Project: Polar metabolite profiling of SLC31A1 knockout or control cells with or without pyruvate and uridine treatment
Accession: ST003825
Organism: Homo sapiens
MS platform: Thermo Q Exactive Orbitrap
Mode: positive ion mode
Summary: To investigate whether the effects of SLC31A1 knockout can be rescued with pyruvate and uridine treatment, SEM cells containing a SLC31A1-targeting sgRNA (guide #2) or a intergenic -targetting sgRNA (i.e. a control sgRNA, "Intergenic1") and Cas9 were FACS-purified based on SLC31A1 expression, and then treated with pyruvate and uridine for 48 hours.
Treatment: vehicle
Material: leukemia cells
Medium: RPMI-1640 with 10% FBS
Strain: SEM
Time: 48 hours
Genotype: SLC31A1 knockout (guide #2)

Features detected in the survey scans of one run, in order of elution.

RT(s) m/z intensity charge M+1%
633 171.005 1.2e5 - -
633 414.123 1.1e5 - -
633 415.084 9.5e4 - -
633 403.097 4.9e4 - -
633 431.092 4.6e4 - -
633 243.061 4.6e4 - -
633 388.029 4.4e4 - -
633 505.119 4.3e4 - -
633 383.129 4.2e4 - -
633 453.086 4.2e4 - -
633 312.072 3.9e4 - -
633 429.061 3.7e4 - -
633 584.144 3.6e4 - -
633 346.056 3.6e4 - -
635 304.066 4.1e5 1 11
635 261.072 2.9e5 - -
635 305.049 2.1e5 - -
635 319.063 2.1e5 - -
635 289.055 1.9e5 - -
635 167.034 1.5e5 - -
635 424.108 1.3e5 - -
635 301.054 1.3e5 - -
635 373.075 1.2e5 - -
635 271.045 1.2e5 - -
635 287.039 8.4e4 - -
635 318.081 8.3e4 - -
635 139.039 8.2e4 - -
635 333.081 5.4e4 - -
635 496.111 4.6e4 - -
635 232.043 4.6e4 - -
635 384.112 4.5e4 - -
635 234.061 4.4e4 - -
635 189.040 4.3e4 - -
635 323.060 4.2e4 - -
635 382.096 3.9e4 - -
636 338.071 2.6e5 - -
636 261.061 2.1e5 - -
636 252.993 1.5e5 - -
636 334.076 1.1e5 - -
636 403.084 9.9e4 - -
636 205.082 9.3e4 - -
636 182.045 9.3e4 - -
636 195.077 8.5e4 - -
636 300.092 7.8e4 - -
636 185.045 7.0e4 - -
636 486.125 6.4e4 - -
636 211.024 6.0e4 - -
636 247.045 5.3e4 - -
636 303.070 5.3e4 - -
636 168.011 5.1e4 - -
636 151.039 4.9e4 - -
636 229.034 4.8e4 - -
636 362.069 4.8e4 - -
636 209.045 4.3e4 - -
636 405.064 4.1e4 - -
638 411.112 3.1e5 - -
638 276.071 2.8e5 - -
638 350.071 2.2e5 - -
638 367.097 2.2e5 - -
638 447.018 1.6e5 - -
638 265.055 1.2e5 - -
638 213.040 1.1e5 - -
638 282.082 1.1e5 - -
638 246.985 8.7e4 - -
638 458.022 8.6e4 - -
638 361.076 7.7e4 - -
638 310.076 7.5e4 - -
638 286.056 7.5e4 - -
638 225.039 7.2e4 - -
638 228.050 6.0e4 - -
638 388.086 5.2e4 - -
638 195.029 4.9e4 - -
638 171.029 4.4e4 - -
638 225.072 4.1e4 - -
638 170.045 4.0e4 - -
638 179.034 3.9e4 - -
638 359.059 3.8e4 - -
638 231.061 3.7e4 - -
638 315.071 3.7e4 - -
638 376.095 3.1e4 - -
639 275.040 3.2e5 - -
639 219.050 2.7e5 - -
639 448.119 1.4e5 - -
639 441.066 1.2e5 - -
639 201.040 1.1e5 - -
639 476.033 8.7e4 - -
639 438.095 7.2e4 - -
639 160.076 6.5e4 - -
639 313.029 6.0e4 - -
639 137.023 5.8e4 - -
639 190.035 4.8e4 - -
639 396.092 4.4e4 - -
641 273.037 3.8e5 - -
641 339.102 2.4e5 - -
641 426.123 2.2e5 - -
641 128.034 1.7e5 - -
641 277.055 1.3e5 - -
641 349.087 1.1e5 - -
641 383.117 9.8e4 - -
641 175.071 9.7e4 - -
641 245.066 9.6e4 - -
641 346.123 7.4e4 - -
641 139.050 7.0e4 - -
641 377.070 6.1e4 - -
641 259.056 5.7e4 - -
641 291.048 5.5e4 - -
641 173.044 5.4e4 - -
641 392.968 5.2e4 - -
642 335.058 4.2e5 1 11
642 141.018 3.2e5 - -
642 295.065 2.7e5 - -
642 258.061 1.5e5 - -
642 279.071 1.4e5 - -
642 365.105 1.4e5 - -
642 331.077 1.0e5 - -
642 348.091 7.8e4 - -
642 405.113 7.7e4 - -
642 464.101 6.5e4 - -
642 215.066 5.3e4 - -
642 355.065 5.2e4 - -
642 506.112 4.7e4 - -
642 426.068 4.3e4 - -
642 365.057 3.7e4 - -
642 233.077 3.4e4 - -
644 330.102 4.2e5 1 12
644 387.064 2.2e5 - -
644 589.043 1.5e5 - -
644 313.066 1.2e5 - -
644 345.081 9.5e4 - -
644 317.060 7.5e4 - -
644 398.072 5.4e4 - -
644 351.031 5.3e4 - -
644 389.081 4.8e4 - -
644 627.946 3.9e4 - -
644 309.093 3.8e4 - -
645 447.074 7.6e4 - -
645 155.082 7.6e4 - -
645 425.092 5.9e4 - -
645 321.081 4.9e4 - -
645 316.065 4.7e4 - -
645 465.145 4.0e4 - -
645 458.130 3.9e4 - -
647 363.092 2.2e5 - -
647 231.050 1.2e5 - -
647 155.034 1.1e5 - -
647 567.060 6.2e4 - -
647 180.050 6.2e4 - -
647 358.134 6.2e4 - -
647 127.039 5.5e4 - -
647 589.008 5.3e4 - -
647 126.128 3.4e4 - -
648 381.082 2.2e5 - -
648 529.971 2.1e5 1 24
648 570.997 1.9e5 1 31
648 737.991 1.2e5 - -
648 391.043 9.6e4 - -
648 634.997 8.1e4 - -
648 523.129 8.0e4 - -
648 399.103 6.4e4 - -
648 480.133 5.0e4 - -
648 769.078 3.9e4 - -
648 291.032 3.8e4 - -
648 297.060 3.7e4 - -
648 227.066 3.6e4 - -
650 97.028 2.0e5 - -
650 97.027 1.0e5 - -
650 809.007 9.7e4 - -
650 448.972 6.1e4 - -
650 150.055 3.7e4 - -
650 115.050 3.4e4 - -
650 175.090 3.1e4 - -
651 468.004 1.4e5 1 23
651 463.107 1.0e5 - -
651 176.038 6.3e4 - -
651 442.965 5.7e4 - -
651 311.108 4.9e4 - -
651 404.059 4.7e4 - -
651 426.090 3.9e4 - -
651 176.092 3.7e4 - -
651 154.050 3.7e4 - -
651 464.974 3.5e4 - -
651 468.115 3.4e4 - -
651 126.055 3.1e4 - -
653 463.071 2.6e5 1 20
653 280.066 1.4e5 - -
653 485.053 9.1e4 - -
653 292.066 7.2e4 - -
653 387.033 7.2e4 - -
653 363.067 6.9e4 - -
653 407.128 6.4e4 - -
653 538.141 4.1e4 - -
653 333.086 3.7e4 - -
653 172.116 3.5e4 - -
654 152.057 3.0e5 - -
654 88.039 1.1e5 - -
654 164.056 1.1e5 - -
654 480.098 1.1e5 - -
654 381.103 7.8e4 - -
654 166.097 6.0e4 - -
654 768.060 4.9e4 - -
654 461.358 4.9e4 - -
654 116.034 4.7e4 - -
654 337.020 3.8e4 - -
654 229.199 3.6e4 - -
654 445.977 3.6e4 - -
656 159.040 2.7e5 - -
656 359.069 1.3e5 - -
656 386.047 1.1e5 - -
656 538.084 4.9e4 - -
656 334.088 4.5e4 - -
656 453.086 3.2e4 - -
657 303.047 2.9e5 - -
657 247.056 1.2e5 - -
657 321.057 6.5e4 - -
657 375.053 5.8e4 - -
657 132.102 4.7e4 - -
657 129.066 4.0e4 - -
657 260.197 3.7e4 - -
659 333.043 1.3e5 - -
659 319.113 7.1e4 - -
659 374.091 5.0e4 - -
659 343.039 4.9e4 - -
659 489.086 4.8e4 - -
660 475.068 2.0e5 1 20
660 375.113 1.4e5 - -
660 370.096 1.1e5 - -
660 379.086 8.4e4 - -
660 491.044 4.6e4 - -
660 392.968 3.5e4 - -
660 139.039 3.3e4 - -
662 524.124 1.8e5 1 22
662 435.075 1.2e5 - -
662 175.181 3.4e4 - -
663 381.042 2.0e5 - -
663 229.046 1.0e5 - -
663 452.103 8.6e4 - -
663 503.102 6.0e4 - -
663 744.080 5.5e4 - -
663 463.089 5.2e4 - -
663 195.029 4.4e4 - -
663 253.034 3.8e4 - -
663 462.992 3.5e4 - -
663 209.045 3.3e4 - -
663 382.096 3.2e4 - -
663 149.064 3.2e4 - -
663 160.133 2.9e4 - -
665 327.079 3.4e5 - -
665 243.050 2.3e5 - -
665 388.144 2.1e5 - -
665 350.155 1.6e5 - -
665 330.081 6.9e4 - -
665 299.038 5.8e4 - -
665 287.087 4.9e4 - -
665 425.084 4.5e4 - -
665 137.023 3.6e4 - -
667 470.080 3.5e5 1 16
667 343.053 7.4e4 - -
667 498.145 6.5e4 - -
667 355.097 6.4e4 - -
667 462.145 5.3e4 - -
667 372.091 3.5e4 - -
667 158.045 3.3e4 - -
668 112.050 8.2e4 - -
668 265.055 7.6e4 - -
668 505.119 4.0e4 - -
668 206.114 3.2e4 - -
668 405.063 2.9e4 - -
670 409.076 4.5e4 - -
670 542.117 4.2e4 - -
670 398.071 4.1e4 - -
670 457.058 3.4e4 - -
671 426.007 2.1e5 - -
671 181.009 1.3e5 - -
671 353.087 7.8e4 - -
671 348.074 6.7e4 - -
671 467.020 5.0e4 - -
671 394.095 5.0e4 - -
671 532.131 3.5e4 - -
671 266.135 3.4e4 - -
673 354.083 2.7e5 - -
673 460.130 8.3e4 - -
673 330.029 7.1e4 - -
673 418.097 6.5e4 - -
673 417.064 6.1e4 - -
673 430.119 4.6e4 - -
673 185.165 3.5e4 - -
674 288.071 9.1e4 - -
674 359.038 8.1e4 - -
674 427.098 6.9e4 - -
674 988.309 5.6e4 - -
674 445.110 4.1e4 - -
674 323.060 3.8e4 - -
674 410.091 3.1e4 - -
676 346.087 1.5e5 - -
676 617.818 1.1e5 2 60
676 412.107 7.3e4 - -
676 458.114 7.1e4 - -
676 185.111 5.5e4 - -
676 560.123 5.3e4 - -
676 496.111 3.4e4 - -
676 384.112 3.4e4 - -
677 746.095 1.5e5 1 28
677 290.146 5.5e4 - -
677 823.592 4.2e4 - -
677 267.119 3.8e4 - -
677 203.103 3.3e4 - -
677 189.040 3.3e4 - -
679 645.128 1.2e5 - -
679 383.092 1.1e5 - -
679 329.048 4.3e4 - -
679 236.124 4.3e4 - -
679 352.123 3.8e4 - -
679 465.085 3.7e4 - -
679 202.119 3.7e4 - -
679 126.055 3.6e4 - -
679 493.059 3.3e4 - -
679 84.064 3.3e4 - -
679 512.123 3.2e4 - -
679 386.128 3.1e4 - -
679 356.118 3.0e4 - -
680 291.032 5.9e4 - -
680 434.091 5.9e4 - -
680 175.144 5.8e4 - -
680 225.072 5.6e4 - -
680 302.098 5.6e4 - -
680 369.053 5.1e4 - -
680 303.032 5.0e4 - -
680 444.078 4.5e4 - -
680 310.112 3.6e4 - -
680 301.066 3.6e4 - -
682 507.097 1.8e5 1 23
682 344.108 1.8e5 - -
682 521.113 7.9e4 - -
682 420.085 6.9e4 - -
682 988.109 6.6e4 - -
682 422.092 5.8e4 - -
682 386.080 3.2e4 - -
682 127.050 3.0e4 - -
682 506.077 3.0e4 - -
683 242.642 3.9e5 2 23
683 617.944 1.5e5 - -
683 247.045 1.3e5 - -
683 705.934 1.0e5 - -
683 618.194 1.0e5 - -
683 484.276 9.1e4 - -
683 460.078 8.5e4 - -
683 117.114 6.7e4 - -
683 171.029 5.2e4 - -
683 199.108 5.0e4 - -
683 556.148 4.9e4 - -
683 705.791 4.8e4 - -
683 500.161 3.9e4 - -
683 229.034 3.6e4 - -
685 443.051 3.7e5 1 22
685 236.052 3.7e5 1 14
685 247.056 2.2e5 - -
685 618.069 1.7e5 - -
685 328.087 1.6e5 - -
685 165.051 1.6e5 - -
685 465.033 1.5e5 1 26
685 213.036 1.4e5 - -
685 238.038 1.3e5 - -
685 323.045 1.1e5 - -
685 706.221 1.1e5 - -
685 124.041 1.0e5 - -
685 82.014 9.4e4 - -
685 200.041 9.0e4 - -
685 274.041 8.7e4 - -
685 194.030 7.0e4 - -
685 354.101 6.1e4 - -
685 486.125 6.1e4 - -
685 617.693 6.1e4 - -
685 196.026 5.9e4 - -
685 156.991 5.6e4 - -
685 446.093 5.0e4 - -
685 618.445 4.5e4 - -
685 372.016 4.4e4 - -
685 330.990 3.4e4 - -
685 481.008 3.4e4 - -
685 228.975 3.1e4 - -
685 554.132 3.1e4 - -
686 358.097 1.8e5 - -
686 315.067 1.3e5 - -
686 165.068 1.1e5 - -
686 254.062 1.0e5 - -
686 174.998 9.0e4 - -
686 197.023 8.1e4 - -
686 207.062 5.6e4 - -
686 316.065 5.1e4 - -
686 286.056 5.0e4 - -
686 289.066 4.2e4 - -
686 270.002 4.1e4 - -
686 193.009 4.1e4 - -
686 505.068 3.6e4 - -
686 110.060 3.3e4 - -
686 160.133 2.9e4 - -
688 180.087 1.9e5 - -
688 258.110 6.1e4 - -
688 141.051 4.9e4 - -
688 478.087 4.6e4 - -
